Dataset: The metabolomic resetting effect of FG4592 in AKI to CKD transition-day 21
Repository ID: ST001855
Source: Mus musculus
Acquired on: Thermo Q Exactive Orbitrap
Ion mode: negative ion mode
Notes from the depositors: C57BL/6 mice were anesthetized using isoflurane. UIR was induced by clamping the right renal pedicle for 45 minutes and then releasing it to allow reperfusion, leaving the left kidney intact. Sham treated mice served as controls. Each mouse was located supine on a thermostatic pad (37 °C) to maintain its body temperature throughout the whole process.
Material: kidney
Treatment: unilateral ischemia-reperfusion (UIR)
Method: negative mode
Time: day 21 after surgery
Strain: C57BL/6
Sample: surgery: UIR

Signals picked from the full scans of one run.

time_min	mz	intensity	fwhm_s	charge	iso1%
1.27	189.003	1.1e5	4	-	-
1.27	186.040	1.0e5	11	-	-
1.27	187.024	1.0e5	4	-	-
1.29	261.073	6.0e5	6	-	-
1.29	442.018	5.4e5	5	-	-
1.29	613.141	3.4e5	5	-	-
1.29	459.039	2.0e5	5	-	-
1.29	174.946	1.6e5	7	-	-
1.29	127.039	1.5e5	4	-	-
1.31	403.113	8.4e5	4	-	-
1.31	441.029	7.2e5	5	-	-
1.31	307.078	7.1e5	5	-	-
1.31	112.039	6.2e5	9	-	-
1.31	322.045	4.4e5	7	-	-
1.31	271.105	3.9e5	7	-	-
1.34	203.067	7.7e5	5	-	-
1.34	147.042	6.6e5	5	-	-
1.34	273.038	5.5e5	4	-	-
1.34	171.040	4.6e5	4	-	-
1.34	260.089	4.1e5	7	-	-
1.34	133.026	3.4e5	4	-	-
1.34	310.024	2.2e5	5	-	-
1.34	314.020	9.1e4	7	-	-
1.36	387.079	7.5e5	5	-	-
1.36	245.078	6.8e5	5	-	-
1.36	99.007	5.1e5	5	-	-
1.36	290.089	4.5e5	15	-	-
1.36	103.002	4.5e5	5	-	-
1.36	395.064	4.4e5	5	-	-
1.36	148.032	4.0e5	5	-	-
1.36	85.028	3.4e5	5	-	-
1.36	158.045	2.7e5	8	-	-
1.36	159.029	2.6e5	11	-	-
1.36	162.040	2.5e5	5	-	-
1.36	248.078	9.1e4	9	-	-
1.36	290.100	8.3e4	12	-	-
1.38	122.974	8.0e5	5	-	-
1.38	161.008	6.9e5	4	-	-
1.38	132.899	6.1e5	5	-	-
1.38	298.998	4.6e5	5	-	-
1.38	190.071	3.7e5	8	-	-
1.38	202.072	3.1e5	9	-	-
1.38	196.028	2.6e5	9	-	-
1.38	102.018	2.5e5	8	-	-
1.40	151.025	8.1e5	13	-	-
1.42	243.967	5.4e5	5	-	-
1.45	113.034	8.5e5	4	-	-
1.45	243.061	5.0e5	7	-	-
1.45	282.066	3.6e5	5	-	-
1.45	133.049	2.8e5	7	-	-
1.45	144.029	2.2e5	5	-	-
1.47	307.115	7.8e5	9	-	-
1.47	304.065	7.7e5	4	-	-
1.47	275.957	7.6e5	4	-	-
1.47	292.987	4.1e5	5	-	-
1.47	187.996	3.9e5	5	-	-
1.47	268.104	3.6e5	4	-	-
1.47	92.673	2.1e5	8	-	-
1.49	325.162	4.8e5	7	-	-
1.49	250.093	4.1e5	4	-	-
1.49	308.961	4.0e5	6	-	-
1.49	169.011	3.6e5	4	-	-
1.49	214.033	2.9e5	5	-	-
1.49	443.880	2.9e5	4	-	-
1.49	281.074	2.7e5	7	-	-
1.49	240.973	1.3e5	6	-	-
1.51	116.045	8.2e5	4	-	-
1.51	171.027	6.5e5	7	-	-
1.51	384.936	5.7e5	6	-	-
1.51	146.081	5.1e5	4	-	-
1.51	270.066	4.7e5	4	-	-
1.51	418.882	4.2e5	6	-	-
1.51	242.076	4.0e5	4	-	-
1.51	188.092	3.6e5	6	-	-
1.51	536.885	3.3e5	6	-	-
1.51	334.920	2.9e5	6	-	-
1.51	199.069	2.6e5	10	-	-
1.51	283.104	2.5e5	10	-	-
1.51	324.935	2.5e5	4	-	-
1.51	227.077	1.8e5	7	-	-
1.51	125.023	1.4e5	27	-	-
1.51	104.952	1.1e5	6	-	-
1.54	162.076	7.5e5	4	-	-
1.54	366.868	7.2e5	6	-	-
1.54	197.066	6.3e5	4	-	-
1.54	320.901	5.5e5	6	-	-
1.54	187.072	5.4e5	4	-	-
1.54	207.050	5.3e5	14	-	-
1.54	229.059	5.0e5	7	-	-
1.54	298.881	4.6e5	6	-	-
1.54	404.863	4.1e5	6	-	-
1.54	388.889	3.7e5	6	-	-
1.54	306.088	3.7e5	4	-	-
1.54	247.063	3.5e5	9	-	-
1.54	304.927	3.2e5	6	-	-
1.54	375.139	3.1e5	7	-	-
1.54	236.939	3.0e5	6	-	-
1.54	276.078	3.0e5	4	-	-
1.54	164.038	2.9e5	6	-	-
1.54	391.113	2.8e5	6	-	-
1.54	293.136	1.6e5	10	-	-
1.56	325.054	6.5e5	6	-	-
1.56	309.080	5.5e5	4	-	-
1.56	386.131	5.5e5	4	-	-
1.56	393.041	3.9e5	4	-	-
1.56	341.027	3.7e5	4	-	-
1.56	252.913	3.7e5	4	-	-
1.56	267.084	2.6e5	7	-	-
1.56	224.077	2.6e5	7	-	-
1.56	164.956	2.3e5	11	-	-
1.56	155.045	1.3e5	6	-	-
1.59	116.034	7.5e5	9	-	-
1.59	240.055	5.5e5	6	-	-
1.59	239.077	5.2e5	13	-	-
1.59	180.033	3.0e5	9	-	-
1.59	337.095	1.8e5	7	-	-
1.59	126.030	1.7e5	63	-	-
1.59	100.039	1.7e5	9	-	-
1.59	277.141	1.3e5	6	-	-
1.59	298.061	1.0e5	7	-	-
1.59	408.132	6.5e4	6	-	-
1.61	310.115	8.4e5	6	-	-
1.61	195.050	6.2e5	7	-	-
1.61	155.058	5.2e5	4	-	-
1.61	189.087	4.9e5	4	-	-
1.61	122.023	4.9e5	46	-	-
1.61	335.147	4.2e5	4	-	-
1.61	133.049	3.8e5	7	-	-
1.61	137.034	3.1e5	7	-	-
1.61	156.077	2.8e5	9	-	-
1.61	182.043	2.7e5	6	-	-
1.61	204.087	1.8e5	10	-	-
1.61	317.147	1.3e5	6	-	-
1.61	340.125	1.3e5	6	-	-
1.61	136.050	1.2e5	7	-	-
1.61	118.040	5.5e4	6	-	-
1.64	132.065	7.0e5	10	-	-
1.64	415.140	5.8e5	7	-	-
1.64	268.104	4.5e5	10	1	12
1.64	147.065	4.2e5	6	-	-
1.64	258.075	4.0e5	4	-	-
1.64	380.137	3.5e5	4	-	-
1.64	381.152	3.4e5	6	-	-
1.64	141.066	2.8e5	6	-	-
1.64	339.141	2.3e5	7	-	-
1.64	174.101	2.3e5	10	-	-
1.64	227.103	2.1e5	12	-	-
1.64	88.986	1.2e5	10	-	-
1.64	410.148	1.2e5	6	-	-
1.64	341.157	1.1e5	11	-	-
1.64	349.126	9.6e4	6	-	-
1.64	140.010	6.1e4	29	-	-
1.64	198.032	5.9e4	26	-	-
1.66	316.115	8.4e5	8	1	12
1.66	147.029	7.2e5	6	-	-
1.66	192.033	7.0e5	6	-	-
1.66	256.059	6.1e5	6	-	-
1.66	252.120	5.2e5	7	1	9
1.66	91.002	4.3e5	10	-	-
1.66	255.987	3.7e5	8	-	-
1.66	203.103	2.9e5	5	-	-
1.66	372.035	2.0e5	9	-	-
1.66	206.114	1.8e5	6	-	-
1.66	210.098	1.7e5	8	-	-
1.66	257.983	1.7e5	8	-	-
1.66	281.027	1.6e5	6	-	-
1.66	159.076	1.4e5	5	-	-
1.66	245.126	1.4e5	8	-	-
1.66	174.040	1.0e5	6	-	-
1.66	226.083	9.9e4	6	-	-
1.66	105.029	9.3e4	6	-	-
1.66	311.099	7.8e4	5	-	-
1.66	160.039	6.2e4	94	-	-
1.66	167.034	5.8e4	6	-	-
1.66	190.014	5.1e4	24	-	-
1.66	228.064	4.4e4	18	-	-
1.66	105.037	3.8e4	18	-	-
1.69	209.066	7.9e5	6	-	-
1.69	382.102	6.8e5	6	-	-
1.69	171.077	6.7e5	8	-	-
1.69	120.011	6.5e5	5	-	-
1.69	387.115	5.8e5	8	-	-
1.69	341.110	2.4e5	5	-	-
1.69	328.071	2.0e5	6	-	-
1.69	173.081	9.8e4	9	-	-
1.69	374.031	7.1e4	6	-	-
1.71	230.997	8.1e5	6	-	-
1.71	549.169	7.9e5	9	-	-
1.71	196.072	5.2e5	8	-	-
1.71	310.090	3.2e5	9	-	-
1.71	207.062	1.5e5	6	-	-
1.71	299.099	1.4e5	12	-	-
1.71	238.129	1.3e5	8	-	-
1.71	158.045	1.2e5	36	-	-
1.71	366.141	1.2e5	9	-	-
1.71	665.216	1.1e5	8	-	-
1.71	423.180	8.2e4	6	-	-
1.71	253.093	7.7e4	12	-	-
1.71	397.183	7.4e4	6	-	-
1.71	394.183	5.4e4	6	-	-
1.71	327.141	5.1e4	9	-	-
1.71	198.076	4.3e4	22	-	-
1.71	96.008	3.5e4	24	-	-
1.74	368.157	3.1e5	5	-	-
1.74	187.119	2.8e5	8	-	-
1.74	270.066	2.6e5	8	-	-
1.74	304.034	1.7e5	8	-	-
1.74	184.073	1.3e5	11	-	-
1.74	246.075	1.1e5	11	-	-
1.74	192.087	6.6e4	11	-	-
1.74	255.233	5.3e4	20	-	-
1.74	238.093	5.0e4	9	-	-
1.74	276.073	4.1e4	6	-	-
1.74	186.071	3.9e4	6	-	-
1.76	283.142	5.0e5	6	-	-
1.76	178.061	4.2e5	8	-	-
1.76	133.013	3.4e5	6	-	-
1.76	193.071	3.1e5	5	-	-
1.76	112.039	2.2e5	5	-	-
1.76	288.121	1.8e5	8	-	-
1.76	221.066	1.4e5	6	-	-
1.76	305.136	1.0e5	6	-	-
1.76	153.066	8.5e4	8	-	-
1.76	345.215	4.7e4	6	-	-
1.76	149.023	4.4e4	29	-	-
1.76	109.039	3.5e4	21	-	-
1.79	222.044	8.2e5	6	1	6
1.79	324.076	7.9e5	6	-	-
1.79	139.050	6.6e5	6	-	-
1.79	187.072	5.2e5	6	-	-
1.79	310.061	4.8e5	8	-	-
1.79	202.071	3.9e5	12	-	-
1.79	188.092	3.7e5	5	-	-
1.79	159.065	3.3e5	6	-	-
1.79	219.014	3.0e5	5	-	-
1.79	144.029	3.0e5	8	-	-
1.79	287.089	2.7e5	6	-	-
1.79	199.072	1.4e5	8	-	-
1.79	383.114	1.3e5	6	-	-
1.79	98.023	1.3e5	24	-	-
1.79	217.119	1.1e5	6	-	-
1.79	175.060	1.1e5	14	-	-
1.79	112.986	9.8e4	8	-	-
1.79	173.045	8.5e4	15	-	-
1.79	292.068	6.3e4	5	-	-
1.79	248.078	5.2e4	11	-	-
1.79	221.082	4.2e4	24	-	-
1.79	171.102	3.7e4	21	-	-
1.79	201.113	3.7e4	20	-	-
1.79	237.061	3.6e4	15	-	-
1.79	199.108	3.6e4	21	-	-
1.81	201.087	5.9e5	5	-	-
1.81	245.114	4.7e5	9	-	-
1.81	137.023	3.6e5	44	1	10
1.81	144.011	3.2e5	6	-	-
1.81	184.060	3.2e5	6	-	-
1.81	163.060	2.6e5	11	-	-
1.81	203.103	2.4e5	8	-	-
1.81	226.996	2.4e5	6	-	-
1.81	186.076	2.2e5	6	-	-
1.81	226.083	2.1e5	6	-	-
1.81	231.098	2.0e5	6	-	-
1.81	208.072	1.9e5	8	-	-
1.81	294.066	1.7e5	6	-	-
1.81	228.099	1.5e5	6	-	-
1.81	175.024	1.1e5	9	-	-
1.81	166.043	1.1e5	31	-	-
1.81	200.092	1.1e5	6	-	-
1.81	290.089	1.0e5	5	-	-
1.81	111.007	9.4e4	9	-	-
1.81	189.033	8.7e4	6	-	-
1.81	318.131	7.0e4	5	-	-
1.81	244.083	6.9e4	6	-	-
1.81	156.029	6.2e4	11	-	-
1.81	147.048	6.2e4	9	-	-
1.81	265.094	5.4e4	6	-	-
1.81	175.080	4.9e4	11	-	-
1.81	138.030	3.5e4	18	-	-
1.84	134.007	3.6e5	5	-	-
1.84	355.119	1.1e5	6	-	-
1.84	115.002	9.4e4	37	-	-
1.84	215.067	7.5e4	11	-	-
1.84	127.002	5.9e4	11	-	-
1.84	228.993	5.3e4	8	-	-
1.84	185.092	4.6e4	22	-	-
1.84	322.024	3.5e4	11	-	-
1.86	146.081	7.6e5	6	-	-
1.86	190.017	4.4e5	9	-	-
1.86	312.077	2.7e5	6	-	-
1.86	157.049	8.1e4	12	-	-
1.86	167.045	6.9e4	15	-	-
1.86	123.019	3.4e4	24	-	-
1.89	356.099	4.6e5	8	1	16
1.89	188.056	1.6e5	22	-	-
1.89	215.032	1.1e5	13	-	-
1.89	401.168	1.0e5	6	-	-
1.89	146.027	8.3e4	12	-	-
1.89	302.148	4.0e4	6	-	-
1.89	157.086	4.0e4	27	-	-
1.92	160.006	5.7e5	8	-	-
1.92	195.033	4.4e5	6	-	-
1.92	210.088	2.7e5	5	-	-
1.92	227.115	2.6e5	6	-	-
1.92	116.016	1.5e5	6	-	-
1.92	187.060	1.1e5	12	-	-
1.92	201.124	7.9e4	10	-	-
1.92	130.982	6.1e4	8	-	-
1.92	178.053	5.8e4	6	-	-
1.92	219.044	5.8e4	9	-	-
1.92	264.073	5.5e4	6	-	-
1.94	174.076	5.0e5	6	-	-
1.94	172.061	3.6e5	8	-	-
1.94	549.168	1.6e5	6	-	-
1.94	171.946	1.5e5	13	-	-
1.94	270.062	1.4e5	11	-	-
1.94	305.019	1.2e5	5	-	-
1.94	237.055	1.1e5	6	-	-
1.94	218.067	1.0e5	18	-	-
1.94	254.044	6.2e4	8	-	-
1.94	325.018	5.9e4	6	-	-
1.94	138.055	5.7e4	27	-	-
1.94	185.081	5.3e4	21	-	-
1.94	215.140	4.8e4	6	-	-
1.94	173.117	4.2e4	26	-	-
1.97	239.077	4.2e5	6	1	8
1.97	274.178	3.1e5	6	-	-
1.97	128.070	9.8e4	7	-	-
1.97	237.040	9.4e4	8	-	-
1.97	156.077	8.7e4	9	-	-
1.97	186.040	5.5e4	13	-	-
1.97	246.062	5.1e4	5	-	-
2.00	134.893	6.3e5	9	-	-
2.00	171.029	3.7e5	7	-	-
2.00	83.049	3.1e5	5	-	-
2.00	267.110	1.3e5	7	-	-
2.00	99.044	1.1e5	9	-	-
2.00	270.956	1.0e5	4	-	-
2.00	350.110	8.4e4	5	-	-
2.00	238.987	6.3e4	5	-	-
2.00	321.050	6.0e4	8	-	-
2.00	205.071	5.5e4	5	-	-
2.00	171.019	5.1e4	26	-	-
2.00	242.115	4.6e4	7	-	-
2.00	132.899	4.4e4	9	-	-
2.00	285.098	4.1e4	6	-	-
2.00	260.024	8.2e5	7	-	-
2.00	162.022	6.7e5	7	-	-
2.00	217.119	3.7e5	8	-	-
2.00	156.065	2.3e5	10	-	-
2.00	141.018	6.6e4	41	-	-
2.00	404.168	4.3e4	9	-	-
2.02	273.110	4.8e5	4	-	-
2.02	158.081	4.3e5	181	-	-
2.02	258.992	3.8e5	4	-	-
2.02	147.065	3.5e5	13	-	-
2.02	397.183	1.6e5	4	-	-
2.02	172.957	6.8e4	17	-	-
2.02	258.110	6.4e4	3	-	-
2.02	232.082	6.0e4	12	-	-
2.02	139.014	5.3e4	26	-	-
2.04	112.050	6.4e5	6	-	-
2.04	206.049	6.3e5	8	-	-
2.04	160.006	4.4e5	5	-	-
2.04	181.994	3.2e5	4	-	-
2.04	236.971	2.5e5	4	-	-
2.06	248.114	8.0e5	4	-	-
2.06	174.076	7.0e5	4	-	-
2.06	194.012	6.5e5	7	-	-
2.06	112.039	3.5e5	7	-	-
2.06	294.066	2.9e5	6	-	-
2.06	216.032	1.9e5	8	-	-
2.06	189.076	1.6e5	5	-	-
2.06	230.103	1.6e5	7	-	-
2.06	240.001	1.4e5	10	-	-
2.06	320.045	1.3e5	5	-	-
2.06	154.050	1.3e5	9	-	-
2.06	112.015	1.3e5	7	-	-
2.06	276.092	1.3e5	7	-	-
2.06	214.072	1.2e5	7	-	-
2.06	88.986	1.2e5	11	-	-
2.08	187.097	8.6e5	6	-	-
2.08	236.056	8.0e5	8	-	-
2.08	189.033	7.6e5	6	-	-
2.08	232.028	6.7e5	6	-	-
2.08	245.114	6.5e5	6	-	-
2.08	146.081	6.3e5	6	-	-
2.08	394.075	6.0e5	4	-	-
2.08	252.088	5.9e5	4	-	-
2.08	280.086	5.8e5	6	-	-
2.08	122.023	5.3e5	19	-	-
2.08	332.147	5.2e5	4	-	-
2.08	171.065	4.8e5	6	-	-
2.08	186.076	4.7e5	7	-	-
2.08	264.055	4.7e5	6	-	-
2.08	274.094	4.5e5	7	-	-
2.08	163.039	4.3e5	6	-	-
2.08	318.029	4.3e5	6	-	-
2.08	174.022	4.2e5	6	-	-
2.08	225.088	4.1e5	6	-	-
2.08	181.050	4.0e5	6	-	-
